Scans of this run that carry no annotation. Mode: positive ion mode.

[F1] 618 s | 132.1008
86.094|100 97.007|11 111.021|15 115.051|12 115.966|7 120.964|13 121.964|15 132.102|69

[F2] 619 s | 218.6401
83.082|9 95.082|11 97.100|8 98.976|7 107.091|7 125.100|9 131.001|85 132.995|9 135.114|7 141.087|8 149.016|11 151.011|12 156.988|9 161.096|9 167.021|11 175.945|6 177.021|8 194.962|5 199.151|8 201.110|7 207.131|100 217.106|49

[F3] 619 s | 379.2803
83.058|3 112.026|9 120.054|4 125.133|4 131.003|3 131.072|3 151.133|3 151.195|2 167.831|3 169.022|3 179.086|2 184.887|2 203.144|3 223.048|3 240.031|3 244.148|5 289.230|2 290.087|2 321.208|5 322.211|8 339.223|10 340.218|3 353.165|3 357.225|3 359.248|3 361.239|4 376.773|16 377.278|10 377.763|6 379.282|100

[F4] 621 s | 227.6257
83.086|100 84.959|60 95.051|52 123.117|60 126.865|85 142.998|50 144.101|52 145.957|92 166.992|90 175.985|48 176.990|43 181.025|62 184.022|45 184.980|27 187.044|83 203.000|50 203.969|48 209.119|58 226.033|70

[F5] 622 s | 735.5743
83.078|4 184.073|100 185.072|11 221.070|4 257.034|4 352.249|5 358.171|4 361.170|5 379.142|4 379.278|81 380.293|11 403.282|42 404.283|4 434.219|5 549.486|8 581.911|5 582.398|5 582.915|6 586.418|6 599.505|17 715.542|4 732.544|12 732.608|4 733.480|5 733.561|8 735.569|8

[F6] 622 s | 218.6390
93.055|9 121.071|6 131.003|6 134.896|11 135.111|8 135.923|17 136.926|6 137.958|5 145.959|8 149.014|5 151.150|11 152.974|8 153.987|9 163.105|9 165.924|5 176.978|7 178.975|7 179.034|9 204.998|8 207.131|36 214.099|6 217.065|9 217.103|100

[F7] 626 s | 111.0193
77.999|28 79.000|60 87.005|52 88.004|42 89.000|27 97.007|100 100.012|70 106.016|21 108.983|10 109.018|41

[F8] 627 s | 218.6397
79.055|4 81.069|5 95.083|9 98.973|14 100.989|5 109.097|9 110.970|5 111.115|5 112.990|5 131.001|68 132.006|4 135.119|13 137.128|5 149.011|40 149.131|6 151.146|4 154.024|5 167.020|5 198.126|31 207.132|100 212.849|5 217.099|48

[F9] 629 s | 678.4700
184.072|100 678.473|54

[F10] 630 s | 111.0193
78.998|37 83.997|11 87.003|40 88.004|100 89.002|12 91.001|8 91.867|12 96.009|20 97.009|73 97.999|15 98.014|13 100.013|51 101.013|10 101.035|6 106.015|13 109.016|12

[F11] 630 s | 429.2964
93.028|4 115.056|3 137.134|3 144.997|5 149.095|4 174.983|6 183.031|4 187.013|4 197.033|5 198.984|3 210.954|4 214.036|3 242.111|4 256.787|5 266.281|3 290.941|6 301.146|4 321.208|3 337.164|4 358.227|4 367.312|5 369.205|7 370.217|3 371.207|3 376.286|6 376.782|3 387.184|4 397.789|3 400.223|5 426.291|5 426.792|5 427.177|8 427.238|17 427.301|23 427.349|4 429.297|100

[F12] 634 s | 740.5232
131.084|5 184.074|21 239.228|6 265.249|10 313.273|19 314.275|5 425.292|4 599.505|86 600.505|48 603.436|7 603.535|100 604.537|19 740.526|59

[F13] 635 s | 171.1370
101.057|4 130.052|4 152.967|4 171.136|100

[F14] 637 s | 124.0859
80.051|4 115.961|7 116.965|4 124.087|100

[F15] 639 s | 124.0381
91.026|10 115.960|8 121.976|4 124.038|100

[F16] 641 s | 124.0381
78.032|2 84.044|3 106.027|4 115.955|3 116.970|4 124.038|100

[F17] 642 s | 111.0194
79.000|44 79.996|9 83.061|5 83.997|13 88.003|73 88.022|12 88.998|9 91.008|25 93.003|6 96.006|4 97.008|100 97.999|18 99.008|6 99.998|7 100.012|22 101.028|6 106.017|6 109.021|16

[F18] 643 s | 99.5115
78.999|56 88.006|53 97.003|44 98.000|100

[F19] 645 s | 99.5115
77.987|25 78.996|61 87.003|31 88.005|66 97.008|100 98.004|24

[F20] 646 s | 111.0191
74.937|8 77.998|6 78.999|54 79.996|9 83.107|10 83.994|7 88.003|100 93.001|15 93.997|9 97.009|66 97.998|9 100.014|53 101.012|20 109.019|12

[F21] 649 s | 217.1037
85.100|9 86.059|11 107.081|10 117.959|9 133.929|18 134.934|11 135.925|5 139.008|9 153.939|11 156.988|13 174.956|16 175.111|7 176.964|10 184.031|14 194.126|11 217.104|100

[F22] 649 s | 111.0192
78.998|53 80.000|9 87.002|13 88.004|92 91.003|14 97.009|100 97.050|11 98.005|15 98.996|11 100.010|36 106.012|9 109.017|21 111.019|27

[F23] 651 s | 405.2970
81.066|4 104.013|3 121.094|8 129.088|3 171.136|9 183.020|4 191.008|2 195.132|4 213.924|3 235.008|3 264.271|2 281.214|2 294.230|3 295.125|3 299.063|5 305.136|4 323.224|4 372.213|2 403.007|2 403.134|4 403.193|5 403.246|5 403.271|4 403.300|5 405.295|100

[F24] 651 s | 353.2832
95.087|7 100.062|6 123.037|5 138.978|6 147.085|6 177.167|10 183.049|6 184.986|5 185.006|9 187.023|8 217.947|4 227.060|9 271.837|8 290.158|7 310.309|6 314.226|10 326.724|6 331.172|6 331.297|7 333.828|7 334.309|9 340.352|5 341.125|6 348.097|11 350.183|4 351.106|5 351.194|15 351.221|13 351.253|8 351.290|6 353.287|100

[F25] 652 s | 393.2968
133.083|7 139.999|6 149.023|7 154.940|9 158.998|6 167.041|12 169.001|6 177.008|9 178.081|9 184.987|9 199.020|6 209.081|10 209.155|6 252.916|9 311.154|7 313.164|10 314.172|11 331.178|29 333.185|8 349.192|16 351.176|7 351.231|6 353.292|9 354.185|11 355.291|9 367.196|11 371.262|8 372.205|21 373.195|6 373.233|6 375.198|8 377.320|7 391.091|7 391.209|7 391.344|9 393.299|100

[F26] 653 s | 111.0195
78.998|59 79.996|8 83.996|17 87.009|9 88.005|100 89.002|9 90.006|9 94.000|9 95.024|4 97.008|65 98.000|11 99.998|15 100.013|42 101.011|11 106.013|16 109.017|30

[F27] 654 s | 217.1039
90.978|12 117.074|6 133.930|6 134.955|3 140.116|10 156.136|6 174.955|13 176.948|6 189.980|6 217.104|100

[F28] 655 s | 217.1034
133.928|31 135.924|22 144.078|8 151.942|11 153.934|7 174.957|8 175.958|4 176.950|6 177.088|11 187.125|5 200.071|7 203.886|9 217.104|100

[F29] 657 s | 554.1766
149.042|8 167.052|5 207.032|29 223.063|92 224.067|21 225.042|25 226.050|8 227.044|5 266.995|25 268.001|5 281.051|38 282.055|4 285.008|29 286.010|8 287.007|4 297.081|18 298.081|4 299.059|24 300.060|8 355.067|56 356.068|21 357.065|9 359.028|8 371.101|100 372.101|35 373.096|25 374.100|9 445.123|6 504.096|5

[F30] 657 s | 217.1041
133.928|28 148.973|8 153.933|7 154.959|5 174.964|4 176.118|6 176.957|6 217.103|100

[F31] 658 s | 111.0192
78.998|72 83.997|11 88.003|89 89.000|11 91.012|8 93.002|23 97.008|95 98.004|46 100.011|100 109.021|22

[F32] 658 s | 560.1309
133.082|6 141.069|5 162.946|6 182.193|6 198.953|5 209.035|8 219.015|7 223.065|5 224.061|5 225.056|17 226.055|10 227.042|5 259.137|6 267.000|6 268.012|6 273.012|5 283.051|10 284.053|14 299.070|6 301.062|8 304.951|5 355.075|6 356.064|7 357.073|7 358.068|8 364.695|7 367.182|5 372.108|15 373.097|7 374.094|15 375.090|15 399.086|6 448.113|9 542.087|9 558.400|7 560.131|100

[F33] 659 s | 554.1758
91.056|8 143.070|4 179.958|4 207.034|27 223.062|67 224.065|18 225.042|20 227.037|4 265.019|5 267.004|12 281.053|20 282.043|7 283.021|5 285.005|18 286.009|10 297.086|15 298.082|7 299.062|20 300.058|4 355.069|29 356.076|13 357.066|7 371.049|9 371.102|100 372.102|46 373.099|21 374.096|9 392.256|4 413.311|4 445.118|4 447.120|8 493.751|4 504.369|5 537.994|5 551.228|7 551.636|4

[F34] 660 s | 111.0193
79.001|50 79.994|8 83.995|34 88.004|100 91.004|22 92.999|21 97.008|92 97.996|19 99.897|14 99.952|16 100.011|61 109.015|21

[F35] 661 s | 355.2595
83.082|8 113.078|8 115.961|8 251.123|7 255.116|7 272.145|6 273.834|6 293.102|5 293.138|4 315.080|8 331.298|16 339.178|3 353.057|5 353.225|12 353.282|65 355.260|100

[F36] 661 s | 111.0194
78.998|25 84.054|6 88.003|100 89.012|11 89.106|15 91.004|9 97.007|30 97.998|16 100.015|20 106.014|15 109.021|14

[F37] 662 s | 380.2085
124.035|7 140.985|8 142.014|6 142.997|10 155.000|8 166.061|7 169.008|8 174.991|10 176.994|9 181.051|8 183.022|8 184.983|21 185.007|18 189.004|28 191.000|9 196.038|8 197.014|7 199.000|30 199.027|13 203.022|21 205.034|7 213.015|9 216.984|7 233.083|12 237.118|11 276.164|7 317.120|7 339.181|100 339.220|9 340.190|23 341.176|11 343.078|7 357.192|60 358.195|16 359.083|7 359.188|23

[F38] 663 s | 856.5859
86.097|25 109.100|12 122.104|13 125.002|12 138.051|19 146.961|14 158.085|9 162.093|9 177.160|11 184.074|44 185.011|10 265.192|11 265.235|9 267.266|10 283.017|16 283.999|9 323.142|14 343.270|13 358.163|10 480.940|9 533.398|17 566.344|9 601.526|27 651.546|16 673.504|32 675.558|20 797.505|32 798.511|18 799.499|10 819.289|10 852.460|12 852.658|21 853.500|11 854.182|10 854.577|17 856.589|100

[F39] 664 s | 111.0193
78.998|60 83.996|25 84.999|9 87.962|14 88.003|72 89.002|21 91.007|9 93.002|8 93.998|8 97.009|100 98.006|23 99.876|6 100.012|81 106.011|17 109.017|41 111.019|22

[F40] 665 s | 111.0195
79.000|42 79.997|12 83.988|20 88.003|100 88.019|14 88.999|11 91.004|18 93.002|12 96.001|10 97.010|34 100.013|20 100.993|11 101.010|10 106.013|37 109.019|23 111.017|16

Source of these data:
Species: Mus musculus
Mass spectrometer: Bruker impact HD (Q-TOF)
Preparation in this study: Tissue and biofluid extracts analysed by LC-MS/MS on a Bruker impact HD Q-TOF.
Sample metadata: time: embryonic day 17.5
Dataset: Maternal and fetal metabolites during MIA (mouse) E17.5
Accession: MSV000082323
